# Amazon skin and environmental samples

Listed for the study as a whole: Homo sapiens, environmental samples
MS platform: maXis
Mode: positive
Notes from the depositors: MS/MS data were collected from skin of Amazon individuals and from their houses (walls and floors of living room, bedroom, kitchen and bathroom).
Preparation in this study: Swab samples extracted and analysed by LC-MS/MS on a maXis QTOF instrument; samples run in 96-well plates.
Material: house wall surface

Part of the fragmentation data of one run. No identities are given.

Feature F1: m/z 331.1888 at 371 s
**Large, 50-100%** 331.1847
**Medium, 15-50%** 81.0700; 135.1179; 147.0760; 162.0975; 183.1320; 191.1133; 197.1823; 200.9999; 255.1979; 287.2095; 289.1500; 295.2601; 312.7350; 313.1887; 318.1761; 322.7063
**Small, 0-15%** 87.0420; 115.0711; 119.0828; 122.1064; 143.1063; 147.1170; 153.0964; 165.1618; 177.1632; 185.1012; 203.1364; 243.1391; 246.1178; 253.2137; 259.2472; 293.0404; 327.1391; 329.1635; 329.2271

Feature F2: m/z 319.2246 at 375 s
**Large, 50-100%** 319.2248
**Small, 0-15%** 106.0890; 114.1050; 121.1024; 125.0946; 125.1324; 133.1023; 136.1135; 137.1336; 148.1171; 149.1059; 149.1353; 151.1145; 156.1047; 164.1186; 166.1317; 175.1501; 177.0866; 186.0899; 189.1178; 190.1992; 191.1415; 201.1678; 204.1124; 242.1297; 255.2061; 257.2251; 267.1457; 281.2538; 285.6888; 299.1949; 300.2184; 301.2152; 303.2491; 309.1559; 317.2009

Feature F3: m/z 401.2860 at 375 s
**Large, 50-100%** 401.2883
**Medium, 15-50%** 123.0794; 399.3058
**Small, 0-15%** 95.0878; 101.0944; 108.0896; 133.1035; 141.0902; 143.0084; 159.1121; 167.1017; 185.0986; 187.1545; 190.1636; 201.1297; 203.1478; 203.1790; 205.0479; 215.1180; 215.1792; 217.1433; 222.1195; 227.1265; 237.2238; 243.1516; 292.0409; 304.2053; 319.1060; 363.1786; 365.2653; 367.2437; 381.1529; 382.2171; 383.3012; 399.1481; 399.2523

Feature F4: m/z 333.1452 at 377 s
**Large, 50-100%** 89.0609; 95.0819; 97.1018; 151.0957; 177.1135; 192.0654; 195.1191; 218.1962; 248.1274; 254.2112; 271.1049; 285.1849; 291.1955; 296.2243; 331.0847; 331.1847; 333.1490
**Medium, 15-50%** 110.1037; 119.0828; 143.0773; 153.0841; 184.0749; 197.0427; 199.1494; 211.1533; 225.1399; 235.1766; 242.0368; 242.0584; 249.1681; 277.2969; 283.1908; 305.1490; 313.1606; 323.2065; 331.2331

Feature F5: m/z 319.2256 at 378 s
**Large, 50-100%** 319.2250
**Medium, 15-50%** 300.1743; 317.1981
**Small, 0-15%** 97.1009; 107.0895; 109.0674; 133.1012; 141.0750; 145.1010; 148.1171; 151.1007; 152.0553; 163.1485; 173.1184; 185.0987; 185.1339; 217.1563; 220.1772; 221.0512; 228.1179; 231.1334; 233.1932; 236.1350; 243.1268; 245.2299; 259.0554; 271.2130; 274.1742; 275.2352; 276.1330; 278.1817; 281.1239; 281.2439; 285.0743; 303.1761; 317.1868

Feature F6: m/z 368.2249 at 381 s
**Large, 50-100%** 327.1968; 345.2087
**Medium, 15-50%** 91.0539; 95.0471; 97.0676; 107.0524; 125.1013; 144.0850; 147.1147; 159.0131; 167.1814; 206.1054; 227.1297; 279.2318; 309.1865; 310.1880; 328.2043; 329.2023; 346.2068; 347.2078; 352.2952; 353.2654
**Small, 0-15%** 99.0786; 131.0564; 147.0785; 167.0708; 185.0290; 209.1332; 245.2375; 254.2557; 273.0627; 283.2586; 296.1867; 327.2269; 351.2494; 358.6917

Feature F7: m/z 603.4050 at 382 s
**Large, 50-100%** 425.3424; 601.3757; 603.4042
**Medium, 15-50%** 85.0083; 111.0865; 121.0675; 124.0829; 133.0861; 147.0778; 173.1041; 175.1111; 177.1132; 187.1438; 201.1503; 207.1209; 209.1104; 227.2048; 233.1921; 245.1336; 249.1449; 251.1378; 267.1637; 317.2156; 317.2517; 337.1683; 344.8852; 367.2610; 371.2499; 375.2112; 376.2285; 394.1992; 403.2420; 417.2624; 527.3048; 589.4081; 600.3693

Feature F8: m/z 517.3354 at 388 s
**Large, 50-100%** 157.0849; 201.1500; 333.2044; 358.2362; 371.2469; 479.3348; 499.3257; 515.2960; 515.3627
**Medium, 15-50%** 125.0954; 127.1173; 129.0929; 147.1123; 157.1248; 165.1313; 175.1080; 183.1012; 187.0784; 187.1491; 210.1406; 213.1096; 227.1291; 237.2177; 264.1582; 311.2519; 329.2313; 329.2642; 343.2507; 349.2061; 355.2040; 357.2202; 373.2197; 481.3555; 498.3503; 514.3443; 515.2247

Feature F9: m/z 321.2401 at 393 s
**Large, 50-100%** 321.2385
**Medium, 15-50%** 145.0961; 151.0762; 177.0919; 229.1488; 245.0960; 251.1302; 281.2524; 302.6711; 305.1664; 319.3155
**Small, 0-15%** 99.0836; 105.0644; 126.1329; 127.0074; 141.1600; 149.1374; 163.1116; 171.1165; 187.0647; 200.0822; 201.1240; 208.1797; 223.1695; 228.0907; 231.1061; 248.0961; 257.2218; 263.2369; 275.2450; 279.9816; 296.1627; 303.1797; 303.2245; 304.2226; 319.2243

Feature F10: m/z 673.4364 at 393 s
**Large, 50-100%** 149.0986; 317.2073; 467.3110; 485.2902; 485.3161; 486.3343; 653.4225; 670.4238; 671.3934; 671.4096; 671.4463; 671.4944
**Medium, 15-50%** 129.0770; 145.0674; 147.1219; 165.1246; 167.1057; 173.0960; 173.1379; 199.1497; 203.1761; 227.1302; 229.1688; 277.1765; 305.1884; 349.1399; 349.7605; 394.2422; 434.2476; 435.3413; 449.3076; 451.2325; 487.3037; 557.3479; 657.4296; 670.4352

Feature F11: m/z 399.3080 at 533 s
**Large, 50-100%** 399.3073
**Small, 0-15%** 86.1079; 98.9847; 101.0984; 109.0985; 111.0549; 128.0604; 159.1196; 161.1322; 172.0984; 177.1660; 212.0893; 221.1133; 239.1076; 254.0959; 265.1446; 266.0193; 275.2681; 281.0472; 287.1692; 299.1640; 311.3235; 315.1586; 338.3362; 352.2225; 378.0156; 379.3178; 380.7649; 381.3082; 381.3587; 383.2726; 391.2048; 397.3045; 397.3827

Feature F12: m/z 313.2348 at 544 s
**Large, 50-100%** 313.2346
**Small, 0-15%** 109.0611; 111.0801; 153.0620; 161.0514; 168.0668; 188.0940; 191.0172; 215.0917; 245.1147; 254.1669; 255.1218; 262.1426; 271.1311; 272.2682; 275.1725; 295.1851; 311.1480; 311.1901; 311.2462; 311.3164

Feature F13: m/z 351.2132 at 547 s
**Large, 50-100%** 351.2141
**Medium, 15-50%** 349.1932
**Small, 0-15%** 97.0598; 133.0852; 148.9821; 151.0969; 170.0986; 178.1385; 185.1852; 195.1137; 196.1313; 198.0851; 212.0933; 229.2171; 247.2264; 251.1618; 258.9913; 266.1945; 270.0585; 280.8906; 282.1682; 284.1519; 294.1534; 304.1603; 309.1295; 323.1996; 330.1017; 333.2013; 333.3012; 335.1815; 335.2761; 336.1066; 336.1430; 336.2829; 337.2812; 349.3406

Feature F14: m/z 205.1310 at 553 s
**Large, 50-100%** 205.1313
**Small, 0-15%** 87.0466; 101.0573; 101.0744; 122.0735; 124.0916; 125.0946; 130.0860; 144.0996; 146.0773; 148.9773; 159.0544; 163.0837; 164.9091; 165.0572; 165.9652; 178.1173; 186.0519; 186.1170; 187.0892; 187.1110; 187.1980; 193.1912; 199.9895

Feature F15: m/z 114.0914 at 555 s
**Large, 50-100%** 114.0905
**Medium, 15-50%** 113.1082
**Small, 0-15%** 113.0711; 113.0880

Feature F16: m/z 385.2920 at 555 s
**Large, 50-100%** 385.2918
**Small, 0-15%** 83.0619; 126.0973; 130.0955; 154.0968; 160.1168; 189.0112; 189.1261; 194.1014; 217.0819; 217.1141; 261.2582; 267.1523; 270.2285; 277.2177; 299.1606; 317.0001; 321.0089; 328.9830; 331.1790; 331.2296; 338.3391; 339.1568; 340.0361; 344.1248; 345.2173; 351.1488; 351.2234; 359.1400; 360.2107; 368.2732; 369.1703; 381.2617; 383.2086; 383.2776; 383.3142

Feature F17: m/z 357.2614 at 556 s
**Large, 50-100%** 357.2618
**Medium, 15-50%** 355.2838
**Small, 0-15%** 80.9501; 90.9768; 123.1169; 133.1035; 155.1028; 191.1090; 198.0319; 218.9693; 219.0135; 227.1280; 228.1298; 230.9732; 263.1704; 263.1962; 285.1447; 298.1367; 299.0952; 299.1640; 300.0518; 303.2283; 311.1621; 312.3310; 315.8896; 338.2494; 338.3386; 340.3807; 355.1200; 355.1656; 355.2472

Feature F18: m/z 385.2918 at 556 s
**Large, 50-100%** 385.2936
**Small, 0-15%** 95.0878; 130.0818; 162.9061; 163.0000; 167.0657; 176.0959; 189.0468; 201.2312; 215.1792; 224.9133; 227.1310; 231.0759; 241.0945; 302.1734; 317.1204; 320.3182; 343.2255; 367.1028; 371.2243; 383.1349; 383.2804; 383.3179; 383.3840

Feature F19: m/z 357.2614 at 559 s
**Large, 50-100%** 357.2606
**Medium, 15-50%** 355.2844
**Small, 0-15%** 123.0794; 127.1486; 141.0844; 151.0762; 163.0760; 191.0721; 193.1580; 199.0992; 211.1736; 219.1664; 222.0809; 223.0923; 227.1310; 232.1590; 269.1151; 270.1009; 272.1337; 289.1129; 289.1449; 292.0443; 296.3030; 298.1881; 303.2975; 313.1782; 316.0521; 318.1833; 326.6755; 338.3340; 338.4065; 339.1933; 341.1770; 352.7972; 355.1910; 355.2351

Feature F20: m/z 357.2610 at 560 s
**Large, 50-100%** 357.2622
**Small, 0-15%** 101.0685; 132.9866; 133.1013; 156.1470; 158.0907; 179.1030; 189.0468; 193.0062; 221.0335; 227.1101; 230.0918; 233.1537; 235.1341; 238.0943; 239.1630; 253.1443; 258.1378; 261.0462; 290.1890; 291.1143; 293.2109; 295.1203; 295.1989; 298.1505; 311.2148; 314.9929; 315.1799; 321.2013; 323.2246; 330.2282; 338.3381; 339.0104; 339.3363; 355.1987; 355.2831

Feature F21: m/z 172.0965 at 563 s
**Large, 50-100%** 172.0971
**Medium, 15-50%** 87.0443

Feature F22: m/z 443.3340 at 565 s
**Large, 50-100%** 443.3348
**Small, 0-15%** 98.9848; 158.0933; 179.1058; 179.9982; 184.9825; 197.0123; 209.1219; 214.0959; 227.0923; 229.8327; 246.1369; 254.1165; 255.0586; 260.0388; 271.0463; 359.2118; 363.9598; 376.2323; 377.1854; 385.2395; 388.1754; 395.2736; 399.2391; 400.8105; 402.2526; 407.2360; 424.3132; 425.4196; 439.7838; 440.3718; 441.1828; 441.2525; 441.3193

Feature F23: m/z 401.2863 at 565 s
**Large, 50-100%** 399.3092; 401.2877
**Small, 0-15%** 157.0925; 169.0503; 170.0340; 171.0647; 172.0959; 173.1302; 190.8992; 199.0714; 201.1384; 203.0687; 235.0550; 247.2391; 248.2404; 253.1287; 255.0522; 255.1004; 265.1408; 266.0974; 274.1810; 299.1573; 305.9522; 309.1597; 311.3272; 319.1525; 341.2729; 350.2109; 354.1768; 355.1990; 361.1662; 367.2555; 398.4300; 399.0850; 399.2081; 399.2518

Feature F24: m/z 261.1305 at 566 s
**Large, 50-100%** 261.1305
**Medium, 15-50%** 135.0025; 218.1396; 243.1206
**Small, 0-15%** 111.0885; 135.0810; 143.1059; 147.1195; 153.9956; 159.1121; 171.0749; 173.0307; 209.1528; 217.1317; 219.1194; 227.1689; 235.0853; 237.9960; 244.1695; 245.1459; 245.1770; 259.1122; 259.1769

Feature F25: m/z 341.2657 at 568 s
**Large, 50-100%** 341.2683
**Medium, 15-50%** 242.0925; 273.0692; 301.1548; 308.2164; 339.2007
**Small, 0-15%** 184.8877; 200.0907; 206.0883; 210.0225; 254.1131; 255.1758; 255.2139; 255.8559; 258.1985; 266.1361; 268.1832; 275.9084; 283.1508; 293.1359; 295.1851; 301.0789; 301.2065; 301.8969; 305.2047; 306.1606; 321.1798; 324.1974; 337.8692; 339.2593; 339.3321

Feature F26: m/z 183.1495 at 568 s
**Large, 50-100%** 156.1408; 161.9705; 183.1512
**Medium, 15-50%** 86.0562; 97.0637; 99.9702; 107.0874; 109.0590; 116.9706; 125.0680; 126.9694; 127.9727; 140.0756; 140.9971; 143.8202; 143.9572; 157.1447; 167.1042
**Small, 0-15%** 147.8632

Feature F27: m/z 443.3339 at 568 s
**Large, 50-100%** 443.3347
**Medium, 15-50%** 441.1943; 441.3557
**Small, 0-15%** 145.0603; 169.1174; 172.1010; 173.0987; 175.0370; 189.1643; 199.0712; 201.0254; 202.1121; 205.0080; 213.1107; 226.9513; 265.1122; 268.1051; 290.1652; 291.0837; 301.0789; 307.1876; 322.1924; 326.2410; 335.1887; 336.2341; 337.2155; 373.1342; 399.2191; 399.2519; 400.2571; 425.3741; 427.3157; 428.0229; 434.7989; 437.8136; 441.3043

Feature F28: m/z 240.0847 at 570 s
**Large, 50-100%** 172.0946; 240.0828
**Medium, 15-50%** 87.0457; 112.0650; 121.0740; 132.0826; 158.0832; 180.1154; 181.1173; 184.2045; 186.2283; 199.1273; 200.1189; 207.1027; 212.1426; 223.1464; 224.1002
**Small, 0-15%** 227.0771

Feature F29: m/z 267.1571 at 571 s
**Large, 50-100%** 267.1581
**Medium, 15-50%** 186.1131
**Small, 0-15%** 86.0950; 87.0414; 90.9769; 95.0820; 98.9907; 100.0756; 101.0608; 109.0674; 126.0638; 153.0916; 169.0296; 172.0961; 172.1454; 173.1092; 182.0604; 187.1132; 189.8157; 194.0848; 206.0969; 207.1399; 208.0953; 209.0976; 209.1218; 211.0235; 211.1188; 230.1492; 231.0911; 249.1444; 250.1138; 250.1547; 251.1627; 265.1456

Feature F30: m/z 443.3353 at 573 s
**Large, 50-100%** 443.3366
**Small, 0-15%** 90.9750; 112.8979; 133.1013; 143.0608; 172.0931; 203.1367; 217.0849; 221.1016; 224.0884; 240.1436; 241.0391; 254.0943; 265.1416; 267.1654; 271.0953; 277.1119; 287.2335; 305.1599; 335.1817; 345.1842; 359.1816; 368.2314; 383.3627; 399.2041; 399.2557; 407.2484; 424.4197; 425.4196; 432.7827; 437.9305; 438.6630; 440.1006; 441.1930; 441.2775; 441.3192

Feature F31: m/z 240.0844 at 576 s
**Large, 50-100%** 172.0997; 240.0861
**Medium, 15-50%** 86.0617; 158.0800; 159.0820; 173.1065; 182.1273; 186.2227; 194.0819; 198.0654; 200.1385; 205.1247; 223.0804
**Small, 0-15%** 87.0420; 152.0332; 176.1486; 180.0593; 189.9909; 201.1297; 213.0730

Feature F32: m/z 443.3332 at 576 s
**Large, 50-100%** 443.3330
**Medium, 15-50%** 216.9324; 441.3153; 441.3443
**Small, 0-15%** 90.0670; 95.0839; 97.0656; 105.0685; 121.0608; 127.0859; 130.0863; 137.0963; 139.1712; 159.1121; 172.0905; 173.0777; 175.0843; 209.1187; 226.0985; 255.1027; 259.0776; 261.1457; 263.1270; 264.1549; 298.1263; 319.1983; 328.2332; 344.2168; 345.1876; 356.1846; 357.1608; 390.4108; 399.2442; 400.0820; 418.2574; 441.1875

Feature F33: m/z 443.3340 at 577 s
**Large, 50-100%** 443.3334
**Small, 0-15%** 117.0933; 140.0687; 143.0894; 172.0959; 190.0678; 191.0723; 191.0915; 196.1176; 206.8769; 211.0149; 211.1073; 213.1109; 231.1607; 240.9095; 241.1132; 242.0897; 265.1416; 277.1781; 283.1613; 286.0622; 289.1403; 304.2437; 309.0374; 324.3051; 359.1213; 359.1741; 361.1851; 373.2266; 396.9789; 399.2518; 400.2534; 425.2966; 441.1773; 441.2316; 441.3778

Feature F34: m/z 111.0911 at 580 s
**Large, 50-100%** 111.0915
**Small, 0-15%** 89.0024

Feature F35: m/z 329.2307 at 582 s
**Large, 50-100%** 329.2299
**Medium, 15-50%** 327.2488
**Small, 0-15%** 83.0584; 93.0671; 95.0492; 99.0917; 106.0737; 149.8232; 161.0189; 191.0642; 193.0755; 195.1140; 195.1390; 203.0575; 215.9794; 218.8844; 227.1554; 250.1550; 250.8409; 262.1109; 263.1161; 268.1674; 275.1927; 287.0855; 289.1743; 295.2008; 311.1697; 311.2153; 327.1507; 327.1830; 327.6723

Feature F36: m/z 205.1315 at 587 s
**Large, 50-100%** 205.1311
**Medium, 15-50%** 101.0586; 144.1019
**Small, 0-15%** 80.9520; 130.0831; 136.9964; 141.0917; 146.0750; 148.0955; 149.0794; 151.0887; 162.9037; 163.1271; 163.9126; 164.0879; 164.1163; 178.1196; 179.1218; 187.1058; 188.0976; 190.1008; 201.9965

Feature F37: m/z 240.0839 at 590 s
**Large, 50-100%** 172.0982
**Medium, 15-50%** 87.0439; 124.0872; 137.1359; 158.0826; 172.0462; 174.1098; 195.0914; 240.0856
**Small, 0-15%** 89.0492; 125.0991; 169.1381; 180.0553; 184.2045; 185.0987; 186.2201; 196.9312

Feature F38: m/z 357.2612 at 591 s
**Large, 50-100%** 357.2623
**Medium, 15-50%** 355.2803
**Small, 0-15%** 87.0402; 112.0818; 147.0809; 161.0968; 172.1010; 199.0628; 204.1379; 217.0835; 219.0811; 221.0837; 242.8540; 252.0920; 273.1086; 273.1711; 278.1816; 283.1909; 287.0951; 288.1706; 291.1515; 292.0137; 296.1867; 300.3204; 310.8430; 313.0129; 323.1745; 325.1969; 338.3005; 355.1546; 355.1941; 355.2197

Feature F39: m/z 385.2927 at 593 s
**Large, 50-100%** 385.2933
**Small, 0-15%** 90.9787; 107.9697; 214.2441; 230.0887; 232.9989; 239.1168; 249.1870; 251.0515; 251.1334; 267.1522; 283.1140; 291.2498; 309.2223; 317.1664; 325.1933; 331.1897; 339.3325; 346.1190; 347.1776; 349.1956; 366.2386; 373.1572; 379.4587; 383.2244; 383.2754; 383.3095; 383.3606; 383.4424

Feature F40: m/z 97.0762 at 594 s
**Large, 50-100%** 97.0748
**Small, 0-15%** 97.5716
